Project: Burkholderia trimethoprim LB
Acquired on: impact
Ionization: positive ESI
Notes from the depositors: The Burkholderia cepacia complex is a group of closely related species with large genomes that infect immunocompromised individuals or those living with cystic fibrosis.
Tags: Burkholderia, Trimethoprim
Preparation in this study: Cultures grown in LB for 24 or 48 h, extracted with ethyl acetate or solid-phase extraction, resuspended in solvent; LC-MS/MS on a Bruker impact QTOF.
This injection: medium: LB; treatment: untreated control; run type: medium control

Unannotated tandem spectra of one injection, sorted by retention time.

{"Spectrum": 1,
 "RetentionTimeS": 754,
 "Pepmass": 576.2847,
 "m_z": [301.1409,437.2087,437.7100,302.1441,149.0236,251.0758,438.2117,223.0442,307.1381,195.0124,279.1588,279.1072,242.0703],
 "intensity": [100,22,11,9,5,5,3,3,3,3,3,3,3]}

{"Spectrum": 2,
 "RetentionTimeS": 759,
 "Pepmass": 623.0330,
 "m_z": [623.0306,540.0060,393.9710,477.9902,558.0165,475.9957,455.9857,413.9762,331.9559,415.9711,269.9366],
 "intensity": [100,67,39,34,27,26,25,21,17,16,13]}

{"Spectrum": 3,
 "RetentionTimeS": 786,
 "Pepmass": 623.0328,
 "m_z": [623.0302,540.0059,477.9891,393.9704,475.9920,558.0186,331.9547,415.9713,413.9764,455.9894,351.9607,325.2362,289.9454,125.9916],
 "intensity": [100,75,40,36,34,33,28,22,22,22,19,17,15,13]}

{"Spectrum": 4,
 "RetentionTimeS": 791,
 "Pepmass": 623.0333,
 "m_z": [623.0334,540.0056,477.9907,393.9705,475.9933,558.0160,455.9864,331.9538,413.9761,351.9579,415.9710,269.9367,289.9466],
 "intensity": [100,72,37,37,34,31,25,25,25,18,18,16,16]}

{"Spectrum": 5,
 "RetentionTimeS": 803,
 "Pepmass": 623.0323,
 "m_z": [623.0304,540.0065,477.9904,413.9803,393.9716,455.9871,475.9958,415.9744,558.0155,351.9604,331.9536,289.9444],
 "intensity": [100,78,47,40,34,30,30,29,29,28,25,20]}

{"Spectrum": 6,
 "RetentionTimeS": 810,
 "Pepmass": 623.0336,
 "m_z": [623.0305,540.0051,477.9885,393.9702,558.0163,455.9850,413.9780,475.9916,331.9560,415.9726,269.9346],
 "intensity": [100,73,42,38,34,31,29,23,21,15,12]}

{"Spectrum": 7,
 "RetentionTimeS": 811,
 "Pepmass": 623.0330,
 "m_z": [623.0317,540.0072,393.9695,477.9905,475.9931,455.9886,558.0186,413.9764,331.9547,415.9714,351.9609,290.9280],
 "intensity": [100,85,42,34,30,28,24,23,22,22,18,16]}

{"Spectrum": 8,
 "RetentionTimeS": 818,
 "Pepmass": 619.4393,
 "m_z": [619.4388,540.0057,393.9702,558.0188],
 "intensity": [100,39,20,15]}

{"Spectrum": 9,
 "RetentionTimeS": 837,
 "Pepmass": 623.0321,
 "m_z": [623.0312,540.0048,393.9712,558.0159,351.9600,475.9941,455.9874,477.9897,331.9528,125.9912],
 "intensity": [100,80,37,29,28,27,26,25,20,16]}

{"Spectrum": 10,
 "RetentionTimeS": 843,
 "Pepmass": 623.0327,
 "m_z": [623.0308,540.0070,393.9706,477.9879,475.9958,331.9548,455.9883,413.9770,558.0184,289.9432,415.9710,351.9610,269.9363,287.9489,291.9392,274.9317,125.9918],
 "intensity": [100,72,49,49,33,32,29,28,25,25,24,22,22,17,14,14,13]}

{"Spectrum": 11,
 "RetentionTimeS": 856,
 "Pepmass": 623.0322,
 "m_z": [623.0307,540.0047,393.9703,477.9879,475.9940,415.9703,413.9782,455.9842,331.9544,558.0155],
 "intensity": [100,70,50,35,25,21,21,20,19,17]}

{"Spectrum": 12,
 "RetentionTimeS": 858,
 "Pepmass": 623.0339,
 "m_z": [623.0324,540.0071,393.9722,455.9866,477.9889,415.9764,558.0150,351.9599,331.9535,413.9766,475.9929,125.9921],
 "intensity": [100,64,38,24,23,23,22,20,20,20,19,15]}

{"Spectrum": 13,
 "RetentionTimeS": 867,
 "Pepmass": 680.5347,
 "m_z": [353.2664,231.1435,350.2584,515.3956,350.7598,515.8964,354.2699,112.0284,516.3987,351.2614,223.0491,387.2433,232.1456,351.7604,516.8984],
 "intensity": [100,97,90,67,41,38,21,20,15,9,6,5,5,3,2]}

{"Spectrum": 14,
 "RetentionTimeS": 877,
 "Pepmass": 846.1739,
 "m_z": [350.2581,350.7603,515.3962,515.8979,351.2610,516.3992,680.5322,516.8997,351.7619,352.2548,359.2639,681.0355],
 "intensity": [100,45,43,29,11,10,3,3,3,3,2,2]}

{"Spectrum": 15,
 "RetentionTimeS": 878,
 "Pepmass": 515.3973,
 "m_z": [350.2578,350.7599,231.1433,515.3954,112.0282,223.0491,295.1943,387.2421,131.0018,313.2050,351.2603,331.2148,85.1015,95.0856,240.1488,388.2461,296.1989,405.2531],
 "intensity": [100,47,40,37,26,24,18,18,15,13,10,7,6,5,4,4,3,3]}

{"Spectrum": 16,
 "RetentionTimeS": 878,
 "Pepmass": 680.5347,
 "m_z": [353.2661,350.2580,515.3954,350.7594,515.8971,354.2699,231.1430,351.2608,516.3987,387.2419,516.8991,351.7619],
 "intensity": [100,93,43,41,28,20,16,11,10,4,3,2]}

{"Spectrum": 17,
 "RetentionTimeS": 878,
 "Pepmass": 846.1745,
 "m_z": [350.2580,350.7597,515.3959,515.8976,351.2611,516.3988,516.8994,359.2634,680.5342,352.2545,351.7612],
 "intensity": [100,42,36,23,12,9,3,2,2,2,2]}

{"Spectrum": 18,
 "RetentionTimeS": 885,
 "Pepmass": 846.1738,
 "m_z": [350.2579,515.3953,350.7597,515.8967,351.2599,516.4006,516.9020,681.0291,359.2636],
 "intensity": [100,53,41,34,12,11,3,3,3]}

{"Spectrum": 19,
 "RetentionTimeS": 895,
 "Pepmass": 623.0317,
 "m_z": [623.0287,540.0068,393.9699,477.9908,455.9891,475.9905,558.0167,415.9730,351.9644,331.9520],
 "intensity": [100,82,46,40,30,29,26,22,22,17]}

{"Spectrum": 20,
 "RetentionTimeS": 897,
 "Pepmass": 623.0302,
 "m_z": [623.0309,540.0053,393.9726,413.9780,455.9872,558.0188,477.9894,475.9956,415.9722,351.9606,289.9445,331.9543],
 "intensity": [100,72,33,29,27,26,25,25,20,19,16,16]}

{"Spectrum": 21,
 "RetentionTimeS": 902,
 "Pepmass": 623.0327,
 "m_z": [623.0309,540.0051,477.9879,393.9713,475.9932,413.9774,455.9868,558.0204,415.9744,331.9535],
 "intensity": [100,76,40,33,31,28,26,26,23,17]}

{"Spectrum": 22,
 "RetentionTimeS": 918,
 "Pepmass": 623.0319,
 "m_z": [623.0313,540.0063,393.9696,477.9908,475.9906,331.9538,413.9780,351.9595,455.9907,415.9705,291.9389],
 "intensity": [100,79,39,31,26,23,20,19,19,19,15]}

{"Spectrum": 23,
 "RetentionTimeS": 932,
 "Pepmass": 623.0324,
 "m_z": [623.0328,540.0075,477.9901,393.9692,475.9922,558.0181,455.9897,413.9768,311.9480],
 "intensity": [100,77,40,38,35,32,29,24,16]}

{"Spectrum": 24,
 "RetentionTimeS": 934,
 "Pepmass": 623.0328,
 "m_z": [623.0331,540.0054,477.9909,393.9733,475.9968,331.9542,455.9867,558.0192,415.9743,413.9768],
 "intensity": [100,60,42,31,27,25,25,23,21,16]}

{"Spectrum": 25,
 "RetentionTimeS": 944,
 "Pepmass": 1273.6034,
 "m_z": [637.3052,1273.6022,638.3087,581.2425,639.3114,582.2462],
 "intensity": [100,40,35,14,7,4]}

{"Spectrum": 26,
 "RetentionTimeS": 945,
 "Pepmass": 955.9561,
 "m_z": [637.3045,638.3084,581.2430,582.2461,639.3111,525.1815,583.2490],
 "intensity": [100,37,30,10,8,3,2]}

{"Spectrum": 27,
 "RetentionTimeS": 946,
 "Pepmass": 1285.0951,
 "m_z": [637.3056,659.2866,1273.6016,638.3090,1274.6039,1285.0966,660.2912,966.4460,1275.6097,966.9457,581.2428,967.4512,639.3123,661.2949],
 "intensity": [100,64,46,36,32,25,23,14,14,14,12,8,7,4]}

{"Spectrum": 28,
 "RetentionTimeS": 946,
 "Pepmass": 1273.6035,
 "m_z": [637.3054,1273.6014,638.3083,581.2426,639.3116,582.2460],
 "intensity": [100,39,35,16,7,5]}

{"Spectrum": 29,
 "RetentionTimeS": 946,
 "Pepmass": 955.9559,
 "m_z": [637.3043,638.3086,581.2427,639.3112,582.2448,525.1817],
 "intensity": [100,39,28,9,7,3]}

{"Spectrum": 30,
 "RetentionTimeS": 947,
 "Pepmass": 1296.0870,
 "m_z": [659.2862,1296.0841,660.2899,977.9367,977.4344,1293.5774,1293.0793,978.4390,1294.0865,1294.5839,1292.5745,661.2926,637.3051,978.9398,974.9313,1294.2520,975.4349,659.7877],
 "intensity": [100,39,35,23,23,17,13,11,9,9,9,6,6,5,5,4,4,4]}

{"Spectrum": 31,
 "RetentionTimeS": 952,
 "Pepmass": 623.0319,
 "m_z": [623.0317,540.0055,477.9902,475.9946,393.9707,455.9887,331.9551,558.0194,413.9771,351.9594],
 "intensity": [100,65,39,33,32,25,24,22,16,16]}

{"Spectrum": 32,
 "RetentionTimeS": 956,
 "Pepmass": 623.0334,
 "m_z": [623.0324,540.0062,393.9704,477.9888,475.9945,331.9541,413.9764,558.0172,415.9724,455.9894,351.9603,269.9378,125.9911,311.9480],
 "intensity": [100,82,48,45,31,29,27,25,25,25,25,21,18,16]}

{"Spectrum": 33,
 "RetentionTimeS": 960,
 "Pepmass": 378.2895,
 "m_z": [378.2885,112.0286,131.0017,245.1585,223.0495,323.2249,341.2381,121.0331],
 "intensity": [100,60,41,33,19,19,17,8]}

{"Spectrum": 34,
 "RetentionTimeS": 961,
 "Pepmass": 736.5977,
 "m_z": [381.2978,378.2885,557.4420,245.1586,557.9437,378.7910,382.3014,558.4443,379.2922,112.0280,379.7921,246.1623,558.9478],
 "intensity": [100,56,47,38,35,27,19,11,6,6,3,3,3]}

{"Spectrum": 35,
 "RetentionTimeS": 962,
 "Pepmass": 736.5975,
 "m_z": [381.2977,378.2895,557.4426,557.9438,245.1592,378.7914,382.3004,558.4442,379.2909,112.0287,558.9458],
 "intensity": [100,51,42,34,31,24,19,14,7,6,4]}

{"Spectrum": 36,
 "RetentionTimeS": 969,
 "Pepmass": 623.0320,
 "m_z": [623.0306,540.0057,477.9915,393.9707,558.0185,455.9879,475.9951,331.9528,413.9787,289.9432,351.9611],
 "intensity": [100,76,41,39,29,27,26,25,19,18,15]}

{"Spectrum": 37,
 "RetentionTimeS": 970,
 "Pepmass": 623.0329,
 "m_z": [623.0329,540.0071,393.9716,477.9918,331.9557,558.0167,475.9925,415.9754],
 "intensity": [100,67,39,35,24,23,22,19]}

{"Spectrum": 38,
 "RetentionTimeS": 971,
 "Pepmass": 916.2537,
 "m_z": [378.2894,557.4421,378.7909,557.9443,558.4451,379.2922,558.9468,736.5964,737.0966,380.2885,379.7934,559.4437,737.5975],
 "intensity": [100,55,50,40,17,12,5,4,4,3,3,2,2]}

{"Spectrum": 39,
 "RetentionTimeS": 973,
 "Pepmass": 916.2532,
 "m_z": [378.2894,378.7908,557.4427,557.9442,558.4458,379.2928,558.9487,736.5974,737.0994,379.7932,380.2876,737.5995],
 "intensity": [100,50,45,36,14,12,4,3,3,3,2,2]}

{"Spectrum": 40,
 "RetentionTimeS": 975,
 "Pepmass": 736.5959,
 "m_z": [381.2975,378.2894,557.4425,378.7910,382.3008,557.9445,558.4454,379.2924,245.1588,558.9489],
 "intensity": [100,57,28,24,22,19,8,7,6,3]}

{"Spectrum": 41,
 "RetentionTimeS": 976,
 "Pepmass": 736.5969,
 "m_z": [381.2974,378.2888,557.4422,378.7909,382.3008,557.9432,379.2919,558.4459,245.1587,558.9446],
 "intensity": [100,55,28,23,20,19,7,7,6,2]}

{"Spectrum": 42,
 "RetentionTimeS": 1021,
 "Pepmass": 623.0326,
 "m_z": [623.0331,540.0051,393.9716,477.9892,455.9864,475.9932,558.0183,351.9604,289.9468,331.9539],
 "intensity": [100,88,53,43,31,30,29,26,25,21]}

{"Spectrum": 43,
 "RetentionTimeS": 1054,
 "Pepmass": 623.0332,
 "m_z": [623.0317,540.0049,393.9732,477.9908,558.0148,475.9933,455.9884,413.9771,331.9510,351.9588],
 "intensity": [100,72,42,34,31,29,28,27,20,15]}

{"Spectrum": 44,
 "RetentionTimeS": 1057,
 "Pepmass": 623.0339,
 "m_z": [540.0071,623.0322,477.9886,393.9711,475.9931,413.9779,558.0186,331.9557,351.9608,415.9689],
 "intensity": [100,100,47,42,42,40,38,35,30,26]}

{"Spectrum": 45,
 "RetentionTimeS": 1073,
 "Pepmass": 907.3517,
 "m_z": [907.3476,119.0845],
 "intensity": [100,2]}

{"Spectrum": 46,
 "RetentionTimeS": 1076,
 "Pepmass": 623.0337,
 "m_z": [623.0323,540.0066,477.9911,393.9724,558.0159,455.9874,331.9547,475.9927,289.9417],
 "intensity": [100,76,44,37,32,29,22,20,16]}

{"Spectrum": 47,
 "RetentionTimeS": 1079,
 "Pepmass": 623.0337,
 "m_z": [623.0314,540.0060,477.9901,393.9702,455.9884,558.0145,475.9908,413.9760,331.9525],
 "intensity": [100,68,48,30,29,26,26,23,22]}

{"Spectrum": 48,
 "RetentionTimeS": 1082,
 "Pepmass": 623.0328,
 "m_z": [623.0294,540.0077,223.0510,477.9931,475.9925,621.3091,393.9727,331.9529,455.9859,413.9794,289.9429,558.0132],
 "intensity": [100,92,53,47,45,40,33,32,31,26,25,21]}

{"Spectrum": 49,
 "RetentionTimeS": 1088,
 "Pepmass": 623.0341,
 "m_z": [623.0317,540.0068,393.9697,477.9889,223.0529,558.0131,621.3121,331.9521,455.9874,279.1144],
 "intensity": [100,71,39,39,38,37,25,23,22,22]}

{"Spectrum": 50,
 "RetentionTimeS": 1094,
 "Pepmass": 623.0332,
 "m_z": [623.0316,540.0063,477.9908,558.0190,393.9729,413.9763,331.9544,455.9878,415.9730],
 "intensity": [100,56,51,28,22,20,20,18,17]}

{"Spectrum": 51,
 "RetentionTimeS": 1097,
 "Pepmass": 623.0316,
 "m_z": [623.0330,540.0081,393.9695,477.9911,558.0157,475.9950,331.9562,351.9612,119.0862,413.9764],
 "intensity": [100,75,49,46,36,35,31,26,22,20]}

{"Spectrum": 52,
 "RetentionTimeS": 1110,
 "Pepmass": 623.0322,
 "m_z": [119.0855,623.0304,540.0060,477.9889,475.9930,331.9549,393.9705,455.9856,289.9436],
 "intensity": [100,45,31,18,15,13,12,12,8]}

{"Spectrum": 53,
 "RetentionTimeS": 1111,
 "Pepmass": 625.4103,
 "m_z": [119.0857,623.0315,625.4086,120.0895,133.0649],
 "intensity": [100,11,11,7,3]}

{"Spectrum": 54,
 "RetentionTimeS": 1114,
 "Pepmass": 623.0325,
 "m_z": [623.0308,540.0047,477.9916,475.9941,393.9714,558.0184,413.9766,351.9595,331.9539,119.0867,415.9733],
 "intensity": [100,51,27,25,24,23,19,19,19,18,15]}

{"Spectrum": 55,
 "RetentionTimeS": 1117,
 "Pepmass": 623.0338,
 "m_z": [623.0316,540.0055,393.9698,413.9767,477.9907,455.9879,331.9532,558.0168,351.9603],
 "intensity": [100,64,47,38,37,28,28,27,20]}

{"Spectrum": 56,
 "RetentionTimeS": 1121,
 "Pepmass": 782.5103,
 "m_z": [219.1748,260.1649,782.5096,217.1593,346.1765,220.1786,303.1714,564.3429,261.1712],
 "intensity": [100,27,26,17,16,15,10,5,4]}

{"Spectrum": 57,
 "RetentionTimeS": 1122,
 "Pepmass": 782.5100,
 "m_z": [219.1745,260.1649,782.5102,217.1589,346.1768,220.1789,303.1707,261.1671,564.3436],
 "intensity": [100,30,24,17,13,12,11,6,4]}

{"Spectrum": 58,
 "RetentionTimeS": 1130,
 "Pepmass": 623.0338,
 "m_z": [623.0303,540.0073,393.9718,477.9884,331.9523,455.9889,558.0143,415.9715,475.9915,289.9424,351.9612],
 "intensity": [100,84,44,36,34,31,29,28,27,24,23]}

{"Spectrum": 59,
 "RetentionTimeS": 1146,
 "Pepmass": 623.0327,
 "m_z": [623.0304,540.0059,558.0157,393.9692,477.9924,331.9546,475.9961,455.9870,289.9434],
 "intensity": [100,73,42,35,33,28,27,27,21]}

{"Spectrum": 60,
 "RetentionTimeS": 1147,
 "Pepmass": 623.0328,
 "m_z": [623.0308,540.0050,477.9922,393.9692,455.9907,331.9527,558.0130,475.9942,413.9755,351.9624,289.9420],
 "intensity": [100,76,47,38,27,26,24,23,21,19,18]}

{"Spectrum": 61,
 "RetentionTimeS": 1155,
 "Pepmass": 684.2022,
 "m_z": [684.2020,73.0468,341.0180,221.0846,147.0654,359.0282,429.0892,149.0448,207.0324,225.0430,355.0705,266.9991,281.0514,239.0957,285.0101,299.0626,342.0191,430.0893],
 "intensity": [100,100,76,72,66,56,51,48,43,37,37,36,31,27,27,23,21,16]}

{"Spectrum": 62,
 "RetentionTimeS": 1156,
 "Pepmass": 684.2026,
 "m_z": [684.2018,73.0470,221.0845,341.0177,147.0658,359.0289,149.0451,429.0890,355.0707,225.0430,207.0326,266.9995,239.0952,281.0510,285.0101,299.0621,342.0188,430.0907],
 "intensity": [100,99,80,70,65,58,46,45,40,40,39,34,32,29,25,24,23,20]}

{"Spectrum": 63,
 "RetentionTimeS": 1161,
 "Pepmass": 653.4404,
 "m_z": [119.0856,120.0892,653.4405,91.0543,133.0645],
 "intensity": [100,10,10,3,2]}

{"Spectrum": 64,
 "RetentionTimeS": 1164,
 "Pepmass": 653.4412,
 "m_z": [119.0857,653.4406,120.0892,91.0546],
 "intensity": [100,14,10,4]}

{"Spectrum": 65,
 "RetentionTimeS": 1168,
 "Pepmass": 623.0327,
 "m_z": [623.0305,540.0045,477.9886,393.9711,475.9961,455.9894,413.9756],
 "intensity": [100,98,50,45,41,34,25]}

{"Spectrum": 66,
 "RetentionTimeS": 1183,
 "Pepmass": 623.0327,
 "m_z": [623.0328,540.0065,477.9883,455.9859,558.0116,393.9738,331.9528],
 "intensity": [100,70,34,31,27,25,24]}

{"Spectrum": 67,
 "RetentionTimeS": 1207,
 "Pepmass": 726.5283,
 "m_z": [119.0855,726.5289,120.0890,681.4712,129.0546,135.0804,111.0441,91.0543,682.4744,133.0645],
 "intensity": [100,22,9,8,7,5,5,4,3,3]}

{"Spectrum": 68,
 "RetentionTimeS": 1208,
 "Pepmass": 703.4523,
 "m_z": [703.4534,119.0867],
 "intensity": [100,1]}

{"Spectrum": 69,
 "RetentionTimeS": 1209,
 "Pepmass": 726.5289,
 "m_z": [119.0854,726.5297,120.0891,681.4728,129.0548,135.0802,111.0440,91.0544,682.4750,133.0649],
 "intensity": [100,21,9,7,7,5,5,4,3,3]}

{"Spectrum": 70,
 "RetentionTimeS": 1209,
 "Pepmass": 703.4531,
 "m_z": [703.4532,119.0860],
 "intensity": [100,2]}

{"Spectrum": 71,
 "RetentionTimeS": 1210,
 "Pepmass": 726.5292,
 "m_z": [119.0854,726.5281,120.0889,681.4712,135.0805,129.0543,111.0443,91.0544,682.4734,133.0646],
 "intensity": [100,19,10,7,6,5,4,3,3,2]}

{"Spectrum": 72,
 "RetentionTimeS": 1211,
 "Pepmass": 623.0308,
 "m_z": [540.0056,623.0325,393.9716,477.9886,475.9937],
 "intensity": [100,89,43,42,34]}

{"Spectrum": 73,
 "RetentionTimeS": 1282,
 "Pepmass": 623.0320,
 "m_z": [623.0324,540.0028,393.9700,558.0120],
 "intensity": [100,95,37,33]}

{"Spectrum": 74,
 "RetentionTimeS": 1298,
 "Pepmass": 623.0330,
 "m_z": [623.0295,540.0069,393.9715,477.9909],
 "intensity": [100,88,63,43]}
